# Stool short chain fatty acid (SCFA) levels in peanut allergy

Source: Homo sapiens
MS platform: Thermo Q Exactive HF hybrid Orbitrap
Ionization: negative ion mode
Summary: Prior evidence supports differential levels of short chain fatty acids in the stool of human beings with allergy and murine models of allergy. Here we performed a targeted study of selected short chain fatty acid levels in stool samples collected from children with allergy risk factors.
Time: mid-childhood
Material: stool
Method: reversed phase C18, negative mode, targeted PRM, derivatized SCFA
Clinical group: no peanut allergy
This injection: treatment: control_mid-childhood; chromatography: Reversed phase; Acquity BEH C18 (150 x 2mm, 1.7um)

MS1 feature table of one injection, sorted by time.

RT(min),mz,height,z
10.29,247.0200,9.5e3,-
10.29,173.0225,9.4e3,-
10.29,362.9413,6.8e3,-
10.29,254.9899,6.7e3,-
10.29,323.1154,1.1e4,-
10.29,237.9248,8.4e3,-
10.29,328.9871,7.9e3,-
10.29,299.1491,1.1e4,-
10.29,356.9797,8.0e3,-
10.29,287.0165,7.8e3,-
10.29,187.0183,7.5e3,-
10.29,435.1064,7.3e3,-
10.30,273.9187,7.9e3,-
10.30,234.1581,7.2e3,-
10.30,151.0392,7.0e3,-
10.30,219.0084,5.8e3,-
10.30,286.9764,1.5e4,-
10.30,212.9973,7.9e3,-
10.30,311.8338,6.2e3,-
10.30,471.0098,6.0e3,-
10.31,253.1447,1.1e4,-
10.31,365.1408,9.1e3,-
10.31,397.0103,8.2e3,-
10.31,364.8783,6.6e3,-
10.31,375.0092,7.3e3,-
10.31,217.8539,6.8e3,-
10.32,197.0027,1.3e4,-
10.32,386.1729,1.1e4,-
10.32,393.0199,8.9e3,-
10.32,443.8660,6.0e3,-
10.33,411.1872,9.1e3,-
10.33,329.2339,8.0e3,-
10.33,304.9150,7.6e3,-
10.33,425.0262,1.0e4,-
10.33,309.0178,7.9e3,-
10.33,287.9058,7.1e3,-
10.33,257.9193,6.2e3,-
10.34,281.0059,1.2e4,-
10.34,196.9545,6.7e3,-
10.34,420.1685,2.6e4,-
10.34,258.9162,8.3e3,-
10.34,271.0378,7.6e3,-
10.34,285.0010,7.1e3,-
10.34,497.0250,6.0e3,-
10.34,215.0512,2.9e4,-
10.34,212.9968,9.9e3,-
10.34,377.0448,7.7e3,-
10.34,242.9896,6.6e3,-
10.35,173.1177,1.9e4,-
10.35,322.9775,9.9e3,-
10.35,203.0134,8.1e3,-
10.35,261.1892,8.1e3,-
10.35,247.9239,7.4e3,-
10.35,375.8784,6.7e3,-
10.35,187.9414,5.7e3,-
10.35,259.9340,7.7e3,-
10.35,322.9936,7.5e3,-
10.35,154.9954,7.1e3,-
10.35,366.9839,6.4e3,-
10.36,221.9027,9.7e3,-
10.36,467.0343,7.4e3,-
10.36,495.0292,6.9e3,-
10.36,372.9946,6.8e3,-
10.36,355.0042,3.0e4,-
10.36,248.9994,7.2e3,-
10.36,203.8441,7.0e3,-
10.36,475.0228,6.7e3,-
10.36,251.0149,6.2e3,-
10.37,379.0804,9.2e3,-
10.37,250.0472,7.0e3,-
10.37,199.1336,2.4e4,-
10.37,440.2310,1.8e4,-
10.37,443.0166,9.4e3,-
10.37,306.9867,8.8e3,-
10.37,361.0138,7.8e3,-
10.37,364.8783,7.7e3,-
10.37,174.9978,8.1e3,-
10.37,163.9407,7.8e3,-
10.37,393.1724,7.4e3,-
10.37,345.0384,7.3e3,-
10.37,392.0052,7.3e3,-
10.37,243.9470,6.9e3,-
10.38,278.1879,9.2e3,-
10.38,230.9089,8.2e3,-
10.38,392.9997,7.7e3,-
10.38,174.9145,7.6e3,-
10.38,161.8933,7.3e3,-
10.38,224.9957,6.9e3,-
10.39,164.9281,1.0e4,-
10.39,409.0307,7.2e3,-
10.39,305.0031,8.2e3,-
10.39,236.9990,7.5e3,-
10.39,273.9187,7.5e3,-
10.39,421.1719,7.5e3,-
10.39,208.0725,7.5e3,-
10.39,185.0026,6.9e3,-
10.40,235.0977,1.5e4,-
10.40,293.0032,6.8e3,-
10.40,220.9841,6.5e3,-
10.40,315.0641,5.9e3,-
10.40,209.9187,5.7e3,-
10.40,151.0392,7.4e3,-
10.40,379.0044,6.8e3,-
10.40,227.0110,6.6e3,-
10.40,254.9898,6.5e3,-
10.40,242.8747,6.5e3,-
10.41,329.2338,3.3e4,1
10.41,356.8311,6.8e3,-
10.41,385.0142,9.1e3,-
10.41,377.0246,7.9e3,-
10.41,424.0113,7.8e3,-
10.41,235.0200,7.3e3,-
10.41,205.0867,7.3e3,-
10.41,186.9983,6.6e3,-
10.41,375.8784,6.3e3,-
10.42,328.9871,8.3e3,-
10.42,203.0134,7.3e3,-
10.42,291.0274,7.2e3,-
10.42,215.0134,6.9e3,-
10.42,207.0047,7.9e3,-
10.42,215.1287,7.5e3,-
10.42,161.9128,6.6e3,-
10.42,242.9896,6.6e3,-
10.43,484.2208,1.5e4,-
10.43,152.9961,9.0e3,-
10.43,261.0162,7.4e3,-
10.43,463.0032,6.6e3,-
10.43,224.9212,6.0e3,-
10.43,449.0435,5.9e3,-
10.43,461.0436,8.7e3,-
10.43,409.0508,7.6e3,-
10.43,327.0279,7.1e3,-
10.43,459.0478,6.9e3,-
10.43,251.0149,6.3e3,-
10.44,232.9446,6.3e3,-
10.44,166.0139,9.0e3,-
10.44,273.9186,7.0e3,-
10.44,467.0342,7.2e3,-
10.44,287.0165,6.4e3,-
10.45,212.9977,8.5e3,-
10.45,409.0308,7.2e3,-
10.45,331.0386,6.9e3,-
10.45,447.1276,1.1e4,-
10.45,166.9261,9.6e3,-
10.45,155.8733,8.9e3,-
10.45,350.1726,8.4e3,-
10.45,282.9540,6.3e3,-
10.45,242.8748,5.9e3,-
10.46,329.0896,1.1e4,-
10.46,234.9341,8.4e3,-
10.46,248.9996,7.8e3,-
10.46,406.0206,6.4e3,-
10.46,335.0539,6.3e3,-
10.46,309.0177,7.7e3,-
10.46,173.1177,6.7e3,-
10.46,169.0075,6.3e3,-
10.47,234.9836,1.1e4,-
10.47,317.0030,9.8e3,-
10.47,267.9090,7.8e3,-
10.47,248.9962,7.2e3,-
10.47,230.9089,7.1e3,-
10.47,452.9990,7.5e3,-
10.47,342.9835,6.5e3,-
10.47,242.9896,6.4e3,-
10.47,227.9666,6.1e3,-
10.47,434.9916,6.0e3,-
10.48,235.9890,1.1e4,-
10.48,398.9902,8.8e3,-
10.48,271.0377,7.1e3,-
10.48,429.0173,7.1e3,-
10.48,217.8538,6.8e3,-
10.48,185.0026,6.5e3,-
10.48,285.0010,7.9e3,-
10.48,219.8452,7.8e3,-
10.48,262.8514,7.8e3,-
10.48,477.0182,7.3e3,-
10.49,367.0601,8.2e3,-
10.49,497.0250,7.3e3,-
10.49,362.9701,8.2e3,-
10.49,247.0201,7.6e3,-
10.49,254.9898,7.5e3,-
10.49,375.0292,7.4e3,-
10.49,327.9743,6.8e3,-
10.49,457.0322,6.4e3,-
10.50,331.0590,7.0e3,-
10.50,356.8309,6.0e3,-
10.50,344.9956,1.2e4,-
10.50,235.9921,1.2e4,-
10.50,187.9413,7.4e3,-
10.50,287.0166,7.0e3,-
10.51,211.0185,9.8e3,-
10.51,345.0385,9.1e3,-
10.51,221.1182,7.8e3,-
10.51,200.9191,6.1e3,-
10.51,381.0362,5.6e3,-
10.51,313.0323,6.1e3,-
10.51,463.0029,9.8e3,-
10.51,471.0092,8.8e3,-
10.51,417.0374,7.4e3,-
10.51,293.1797,7.3e3,-
10.52,281.0027,3.0e4,-
10.52,289.1061,9.3e3,-
10.52,429.0178,8.2e3,-
10.52,365.0445,8.1e3,-
10.52,311.8338,7.9e3,-
10.52,164.9281,9.1e3,-
10.52,251.0148,7.4e3,-
10.53,329.0229,7.7e3,-
10.53,273.9187,7.2e3,-
10.53,229.9009,6.5e3,-
10.53,344.0070,7.4e3,-
10.53,232.9445,6.8e3,-
10.53,375.8782,6.6e3,-
10.53,465.0544,5.4e3,-
10.54,235.8620,1.5e4,-
10.54,327.0084,9.5e3,-
10.54,446.9064,9.0e3,-
10.55,457.1848,2.1e4,-
10.55,367.0600,8.5e3,-
10.55,322.9975,8.2e3,-
10.55,459.0479,6.4e3,-
10.55,287.9058,6.3e3,-
10.55,443.8658,6.1e3,-
10.55,237.9248,8.5e3,-
10.55,243.9469,8.0e3,-
10.55,466.9979,7.8e3,-
10.55,392.9996,7.8e3,-
10.55,187.0183,6.8e3,-
10.55,425.0261,8.1e3,-
10.55,318.8752,6.9e3,-
10.55,267.9089,6.8e3,-
10.56,220.9842,1.6e4,-
10.56,162.0189,9.6e3,-
10.56,331.0386,7.2e3,-
10.56,397.0506,6.9e3,-
10.56,483.0453,6.1e3,-
10.57,212.9106,9.3e3,-
10.57,306.9821,8.8e3,-
10.57,393.1246,8.7e3,-
10.57,443.0165,8.6e3,-
10.57,209.9186,6.1e3,-
10.57,377.0447,8.6e3,-
10.57,248.9794,8.2e3,-
10.57,405.0010,7.1e3,-
10.57,242.8747,6.7e3,-
10.58,369.1572,1.3e4,-
10.58,495.0291,9.4e3,-
10.58,248.0800,9.4e3,-
10.58,286.0967,8.5e3,-
10.58,420.8418,8.0e3,-
10.58,425.0060,7.3e3,-
10.58,351.1242,3.3e4,1
10.58,360.9935,6.5e3,-
10.58,466.9979,6.4e3,-
10.58,178.9931,1.9e4,-
10.58,270.0888,1.6e4,-
10.58,196.9466,7.4e3,-
10.58,345.0385,6.9e3,-
10.59,305.1187,1.3e4,-
10.59,446.9065,7.7e3,-
10.59,230.9088,7.5e3,-
10.59,285.0370,7.3e3,-
10.59,195.0046,9.2e3,-
10.59,385.0142,8.6e3,-
10.59,429.0008,8.4e3,-
10.59,329.0230,7.7e3,-
10.59,302.8993,7.6e3,-
10.59,459.0277,7.4e3,-
10.59,251.0147,7.2e3,-
10.59,291.2009,6.8e3,-
10.60,174.9977,1.1e4,-
10.60,338.9883,8.6e3,-
10.60,299.0169,8.3e3,-
10.60,481.0297,7.9e3,-
10.60,287.1221,7.0e3,-
10.60,235.9926,5.5e3,-
10.61,297.0474,2.6e4,-
10.61,417.0375,9.4e3,-
10.61,475.0226,8.6e3,-
10.61,327.0078,8.3e3,-
10.61,315.0641,7.7e3,-
10.61,150.9460,7.2e3,-
10.61,315.0582,2.4e4,-
10.61,299.0121,9.3e3,-
10.61,285.0010,7.9e3,-
10.61,262.8514,7.4e3,-
10.61,258.9162,7.3e3,-
10.61,356.9795,6.7e3,-
10.62,461.0435,8.4e3,-
10.62,457.2451,8.2e3,-
10.62,425.0262,8.4e3,-
10.62,347.0134,1.1e4,-
10.62,166.9261,8.1e3,-
10.62,306.9989,7.9e3,-
10.63,320.0810,3.0e4,-
10.63,236.9990,7.7e3,-
10.63,251.0314,7.4e3,-
10.63,219.8453,6.3e3,-
10.63,347.1001,2.5e4,-
10.63,258.9812,9.5e3,-
10.63,164.8948,7.3e3,-
10.63,345.0385,7.0e3,-
10.63,217.8537,6.8e3,-
10.64,162.0189,8.8e3,-
10.64,322.0781,8.6e3,-
10.64,409.0306,6.9e3,-
10.64,237.9248,6.9e3,-
10.64,375.8783,6.1e3,-
10.64,193.9263,9.2e3,-
10.64,229.8743,8.2e3,-
10.64,267.9090,7.1e3,-
10.64,242.8749,6.2e3,-
10.65,155.8733,9.9e3,-
10.65,452.9986,9.5e3,-
10.65,216.9927,7.9e3,-
10.65,449.0436,7.8e3,-
10.66,429.0009,9.4e3,-
10.66,273.9186,8.3e3,-
10.66,465.0546,7.3e3,-
10.66,429.0172,8.5e3,-
10.66,333.9386,8.3e3,-
10.66,338.9885,7.7e3,-
10.67,342.9839,1.0e4,-
10.67,319.0803,9.7e3,-
10.67,304.9152,8.6e3,-
10.67,187.0183,7.7e3,-
10.67,161.9128,6.6e3,-
10.67,242.1761,7.9e3,-
10.67,239.0145,7.0e3,-
10.68,317.0075,1.0e4,-
10.68,329.0433,8.5e3,-
10.68,360.9934,8.0e3,-
10.68,434.9913,7.9e3,-
10.68,247.0200,7.4e3,-
10.68,248.9962,6.4e3,-
10.68,377.0447,8.2e3,-
10.68,237.0154,8.0e3,-
10.68,215.1287,7.5e3,-
10.68,301.0278,7.3e3,-
10.69,218.0569,1.4e4,-
10.69,458.9897,6.9e3,-
10.69,236.9791,6.6e3,-
10.69,161.8932,6.4e3,-
10.69,212.9965,6.3e3,-
10.69,250.1449,7.1e3,-
10.70,255.1513,2.6e4,-
10.70,229.1445,1.8e4,-
10.70,152.0219,1.1e4,-
10.70,424.0113,7.8e3,-
10.70,234.9118,7.4e3,-
10.70,299.0167,7.4e3,-
10.70,245.0015,6.5e3,-
10.70,185.1178,9.7e3,-
10.70,409.0308,6.5e3,-
10.70,318.8754,6.1e3,-
10.70,377.0246,8.8e3,-
10.70,393.0199,8.4e3,-
10.70,335.0540,8.0e3,-
10.71,245.0048,8.6e3,-
10.72,422.1841,2.6e4,-
10.72,311.8338,7.5e3,-
10.72,315.0642,6.6e3,-
10.72,214.9935,2.2e4,-
10.72,296.1255,1.9e4,-
10.72,288.0938,1.8e4,-
10.72,251.1172,1.5e4,-
10.72,159.9811,1.0e4,-
10.72,216.9927,9.3e3,-
10.72,242.8749,8.3e3,-
10.72,319.0227,7.7e3,-
10.72,242.1762,7.5e3,-
10.72,306.9989,6.8e3,-
10.73,229.8743,8.2e3,-
10.73,192.9889,8.1e3,-
10.73,392.9998,7.9e3,-
10.73,190.9484,7.1e3,-
10.73,323.0336,7.1e3,-
10.73,302.8993,7.1e3,-
10.74,315.1816,1.8e4,-
10.74,166.9262,9.9e3,-
10.75,466.9979,7.9e3,-
10.75,368.9793,7.3e3,-
10.75,485.0249,8.2e3,-
10.75,322.9981,7.7e3,-
10.75,377.2734,6.6e3,-
10.76,248.0801,9.8e3,-
10.76,344.9793,7.7e3,-
10.76,344.9963,7.0e3,-
10.76,362.9413,6.3e3,-
10.76,315.0640,7.2e3,-
10.76,245.0039,6.9e3,-
10.76,434.9915,6.5e3,-
10.76,326.1342,1.1e4,-
10.77,482.2052,2.2e4,-
10.77,327.0077,8.8e3,-
10.77,196.9466,8.6e3,-
10.77,367.0602,7.9e3,-
10.77,235.0200,7.9e3,-
10.77,449.0439,7.7e3,-
10.77,465.0545,7.6e3,-
